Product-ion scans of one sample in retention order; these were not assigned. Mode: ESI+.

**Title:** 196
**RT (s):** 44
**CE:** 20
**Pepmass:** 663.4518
             Peak m/z    Relative intensity
-------------------------------------------
              663.454                   100
//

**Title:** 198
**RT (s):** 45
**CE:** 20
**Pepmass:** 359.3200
             Peak m/z    Relative intensity
-------------------------------------------
              163.073                   100
//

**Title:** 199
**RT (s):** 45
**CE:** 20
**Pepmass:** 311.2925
             Peak m/z    Relative intensity
-------------------------------------------
               91.055                   100
              149.023                    42
//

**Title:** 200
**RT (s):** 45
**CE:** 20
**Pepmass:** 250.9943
             Peak m/z    Relative intensity
-------------------------------------------
              196.966                    47
              223.976                    99
              241.986                   100
//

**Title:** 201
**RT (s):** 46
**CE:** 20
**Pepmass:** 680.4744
             Peak m/z    Relative intensity
-------------------------------------------
              607.394                    21
              608.393                    11
              663.454                   100
              664.463                    53
              665.462                    20
//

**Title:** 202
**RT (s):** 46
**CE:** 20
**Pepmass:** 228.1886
             Peak m/z    Relative intensity
-------------------------------------------
               95.086                   100
              109.102                    52
//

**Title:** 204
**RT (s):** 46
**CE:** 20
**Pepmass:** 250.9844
             Peak m/z    Relative intensity
-------------------------------------------
              196.966                    71
              223.976                   100
              241.986                   100
              250.988                    32
//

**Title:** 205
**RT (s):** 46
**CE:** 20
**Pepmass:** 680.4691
             Peak m/z    Relative intensity
-------------------------------------------
              607.392                    17
              663.456                   100
              664.461                    42
              665.460                    10
//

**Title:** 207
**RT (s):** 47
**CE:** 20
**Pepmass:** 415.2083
             Peak m/z    Relative intensity
-------------------------------------------
              119.085                   100
//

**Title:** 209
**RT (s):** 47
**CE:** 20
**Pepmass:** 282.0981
             Peak m/z    Relative intensity
-------------------------------------------
               73.029                    60
              282.101                   100
//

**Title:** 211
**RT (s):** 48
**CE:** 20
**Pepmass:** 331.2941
             Peak m/z    Relative intensity
-------------------------------------------
               91.055                   100
              149.023                    47
              329.213                    25
//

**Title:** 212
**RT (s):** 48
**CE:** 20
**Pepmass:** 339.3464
             Peak m/z    Relative intensity
-------------------------------------------
               83.085                   100
//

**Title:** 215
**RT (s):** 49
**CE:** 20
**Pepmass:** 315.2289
             Peak m/z    Relative intensity
-------------------------------------------
               91.055                   100
              149.023                    34
              315.231                    33
//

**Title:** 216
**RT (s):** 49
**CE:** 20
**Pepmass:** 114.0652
             Peak m/z    Relative intensity
-------------------------------------------
               70.066                    67
              114.066                   100
//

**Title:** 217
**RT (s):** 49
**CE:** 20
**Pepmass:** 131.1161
             Peak m/z    Relative intensity
-------------------------------------------
               86.097                   100
               89.072                    52
//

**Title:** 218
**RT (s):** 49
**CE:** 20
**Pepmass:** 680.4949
             Peak m/z    Relative intensity
-------------------------------------------
              607.396                    16
              608.392                    10
              663.456                   100
              664.459                    55
              665.470                    12
//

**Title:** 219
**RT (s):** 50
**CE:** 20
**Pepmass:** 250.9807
             Peak m/z    Relative intensity
-------------------------------------------
              196.965                    36
              223.976                    92
              241.987                   100
//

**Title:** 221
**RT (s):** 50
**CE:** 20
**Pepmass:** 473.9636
             Peak m/z    Relative intensity
-------------------------------------------
              473.961                   100
//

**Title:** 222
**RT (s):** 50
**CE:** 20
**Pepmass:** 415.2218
             Peak m/z    Relative intensity
-------------------------------------------
              119.085                   100
//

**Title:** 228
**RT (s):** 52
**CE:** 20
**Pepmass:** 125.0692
             Peak m/z    Relative intensity
-------------------------------------------
              125.072                   100
//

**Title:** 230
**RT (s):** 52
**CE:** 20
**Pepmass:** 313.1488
             Peak m/z    Relative intensity
-------------------------------------------
               91.055                   100
              149.022                    39
              311.198                    24
//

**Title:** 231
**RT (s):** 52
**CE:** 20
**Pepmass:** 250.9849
             Peak m/z    Relative intensity
-------------------------------------------
              196.965                    58
              223.976                   100
              241.987                    95
              250.988                    71
//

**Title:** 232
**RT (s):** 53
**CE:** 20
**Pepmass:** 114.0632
             Peak m/z    Relative intensity
-------------------------------------------
               70.065                    44
              114.066                   100
//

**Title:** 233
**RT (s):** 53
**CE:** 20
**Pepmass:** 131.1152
             Peak m/z    Relative intensity
-------------------------------------------
               86.097                   100
//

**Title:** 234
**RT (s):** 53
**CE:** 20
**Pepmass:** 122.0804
             Peak m/z    Relative intensity
-------------------------------------------
              122.096                   100
//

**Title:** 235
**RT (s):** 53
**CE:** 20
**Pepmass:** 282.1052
             Peak m/z    Relative intensity
-------------------------------------------
               73.029                   100
              115.040                    58
//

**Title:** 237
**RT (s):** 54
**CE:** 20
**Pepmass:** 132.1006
             Peak m/z    Relative intensity
-------------------------------------------
               86.097                   100
//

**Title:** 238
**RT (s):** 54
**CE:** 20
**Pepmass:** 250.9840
             Peak m/z    Relative intensity
-------------------------------------------
              196.965                    66
              223.976                   100
              241.986                    79
//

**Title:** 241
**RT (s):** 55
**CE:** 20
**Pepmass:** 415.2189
             Peak m/z    Relative intensity
-------------------------------------------
              119.085                   100
//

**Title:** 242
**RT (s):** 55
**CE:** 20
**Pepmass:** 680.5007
             Peak m/z    Relative intensity
-------------------------------------------
              607.393                    19
              663.456                   100
              664.459                    46
              665.464                    15
//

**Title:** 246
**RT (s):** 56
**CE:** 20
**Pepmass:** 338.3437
             Peak m/z    Relative intensity
-------------------------------------------
              338.343                   100
//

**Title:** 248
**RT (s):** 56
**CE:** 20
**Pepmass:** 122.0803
             Peak m/z    Relative intensity
-------------------------------------------
              122.097                   100
//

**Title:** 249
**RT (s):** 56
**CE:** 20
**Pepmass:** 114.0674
             Peak m/z    Relative intensity
-------------------------------------------
               70.066                    64
              114.066                   100
//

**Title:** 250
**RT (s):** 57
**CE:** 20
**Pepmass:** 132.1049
             Peak m/z    Relative intensity
-------------------------------------------
               86.097                   100
               89.072                    43
//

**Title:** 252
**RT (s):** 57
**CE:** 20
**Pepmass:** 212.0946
             Peak m/z    Relative intensity
-------------------------------------------
              212.094                   100
//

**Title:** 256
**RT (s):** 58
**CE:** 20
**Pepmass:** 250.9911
             Peak m/z    Relative intensity
-------------------------------------------
              196.965                    57
              223.976                   100
              241.986                    89
              250.990                    54
//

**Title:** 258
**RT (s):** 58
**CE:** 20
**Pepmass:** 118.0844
             Peak m/z    Relative intensity
-------------------------------------------
               72.081                   100
//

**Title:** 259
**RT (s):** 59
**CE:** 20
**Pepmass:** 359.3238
             Peak m/z    Relative intensity
-------------------------------------------
              163.075                   100
//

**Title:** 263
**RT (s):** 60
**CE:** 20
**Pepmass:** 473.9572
             Peak m/z    Relative intensity
-------------------------------------------
              473.964                   100
//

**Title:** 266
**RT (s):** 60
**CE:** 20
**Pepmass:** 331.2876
             Peak m/z    Relative intensity
-------------------------------------------
               91.055                   100
              149.022                    49
//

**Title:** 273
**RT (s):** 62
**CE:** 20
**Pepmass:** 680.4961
             Peak m/z    Relative intensity
-------------------------------------------
              607.397                    28
              663.458                   100
              664.458                    55
//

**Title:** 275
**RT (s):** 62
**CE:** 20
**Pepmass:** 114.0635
             Peak m/z    Relative intensity
-------------------------------------------
               70.066                   100
              114.067                    46
//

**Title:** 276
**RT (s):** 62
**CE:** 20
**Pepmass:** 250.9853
             Peak m/z    Relative intensity
-------------------------------------------
              196.965                    71
              223.977                   100
              241.988                    78
              250.988                    30
//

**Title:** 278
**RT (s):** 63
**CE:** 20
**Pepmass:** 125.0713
             Peak m/z    Relative intensity
-------------------------------------------
              125.070                   100
//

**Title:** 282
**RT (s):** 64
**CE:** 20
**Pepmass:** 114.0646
             Peak m/z    Relative intensity
-------------------------------------------
              114.067                   100
//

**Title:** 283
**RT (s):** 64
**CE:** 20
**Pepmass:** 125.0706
             Peak m/z    Relative intensity
-------------------------------------------
               84.044                   100
              125.072                    98
//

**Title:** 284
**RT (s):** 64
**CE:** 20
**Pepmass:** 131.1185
             Peak m/z    Relative intensity
-------------------------------------------
               86.097                   100
//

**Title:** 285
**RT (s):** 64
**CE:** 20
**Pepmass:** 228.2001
             Peak m/z    Relative intensity
-------------------------------------------
               67.055                    61
               81.070                    76
               83.086                    58
               95.086                   100
//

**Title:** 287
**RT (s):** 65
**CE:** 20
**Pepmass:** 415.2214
             Peak m/z    Relative intensity
-------------------------------------------
              119.086                   100
//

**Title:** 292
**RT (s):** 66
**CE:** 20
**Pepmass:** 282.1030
             Peak m/z    Relative intensity
-------------------------------------------
               73.029                   100
              282.102                    77
//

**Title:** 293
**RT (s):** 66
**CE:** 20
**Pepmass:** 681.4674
             Peak m/z    Relative intensity
-------------------------------------------
              607.393                    22
              663.456                   100
              664.460                    46
              665.459                    17
//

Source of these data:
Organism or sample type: Homo sapiens
Instrument: Bruker Impact II QqTOF
Clinical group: compensated NAFLD-related cirrhosis
Method: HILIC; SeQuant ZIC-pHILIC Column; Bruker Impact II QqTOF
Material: serum
Run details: chromatography: HILIC; SeQuant ZIC-pHILIC Column
Data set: Cirrhosis-related metabolomics study
